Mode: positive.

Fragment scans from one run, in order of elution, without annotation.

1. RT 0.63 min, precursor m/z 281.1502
Minor (<10%):
168.018; 253.094; 251.073; 223.056; 221.086; 129.072; 240.989; 259.047; 266.867; 183.911; 236.153
Major (>10%):
281.150; 235.146; 263.155

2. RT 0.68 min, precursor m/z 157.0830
Minor (<10%):
100.053; 146.985; 83.072; 145.049; 141.095; 96.041
Major (>10%):
157.087; 106.996; 97.064; 135.002

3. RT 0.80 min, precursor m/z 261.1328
Minor (<10%):
141.128; 192.067; 212.954; 223.092; 191.000; 224.968; 204.046; 252.919
Major (>10%):
261.133; 256.972

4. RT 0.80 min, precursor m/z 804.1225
Minor (<10%):
645.033; 183.064; 367.942; 635.051; 369.025; 597.734; 139.035; 291.082; 297.109; 447.132; 643.077; 653.007; 517.147; 607.453; 182.085; 412.972; 657.462; 218.793
Major (>10%):
183.100; 184.103; 181.081; 644.021

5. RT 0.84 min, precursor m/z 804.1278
Minor (<10%):
629.038; 494.045; 583.954; 480.914; 415.508; 564.873; 184.099; 148.982; 658.061; 373.044; 764.884; 372.955; 576.878; 682.853; 366.903; 369.927; 643.165; 440.459
Major (>10%):
183.100; 181.085; 802.105; 644.012

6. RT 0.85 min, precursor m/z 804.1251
Minor (<10%):
644.027; 518.047; 295.899; 571.525; 757.684; 565.623; 662.731; 183.064; 355.957; 444.874; 236.111; 394.959; 339.140; 546.096; 616.822; 643.995; 705.675; 327.991; 399.961
Major (>10%):
183.098; 181.084; 184.104

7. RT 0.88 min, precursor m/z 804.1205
Minor (<10%):
183.041; 185.112; 182.062; 514.423; 400.001; 508.940; 631.465; 363.758; 570.540; 358.754; 444.950; 546.892; 184.096; 271.092; 615.906; 183.065; 330.895; 517.135; 505.036
Major (>10%):
183.100; 181.082; 644.008

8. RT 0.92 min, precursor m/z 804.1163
Minor (<10%):
644.007; 528.915; 404.016; 477.912; 742.383; 718.935; 595.498; 661.899; 399.470; 535.122; 522.098; 645.037; 651.442; 381.942; 562.989; 683.812; 787.027; 198.958; 387.873
Major (>10%):
183.100; 181.083; 184.105

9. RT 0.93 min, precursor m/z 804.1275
Minor (<10%):
184.105; 498.009; 135.003; 605.047; 464.920; 543.497; 186.105; 643.045; 800.717; 326.754; 515.852; 182.075; 182.100; 451.861; 492.764; 633.481; 181.051; 371.792; 580.961
Major (>10%):
183.097; 181.083; 644.011

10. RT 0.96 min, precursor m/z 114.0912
Minor (<10%):
91.948
Major (>10%):
114.091

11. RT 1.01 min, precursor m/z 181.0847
Minor (<10%):
121.098; 178.012; 141.958; 112.956; 137.052; 136.950; 113.961; 131.972; 148.976; 158.965
Major (>10%):
181.084; 159.972

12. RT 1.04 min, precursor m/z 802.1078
Minor (<10%):
401.976; 549.089; 781.005; 405.002; 185.051; 445.059; 450.898; 218.030; 613.938; 644.011; 237.025; 572.029; 265.148; 398.134; 613.995
Major (>10%):
181.084; 183.102; 336.954; 182.091; 471.263; 472.008; 533.774
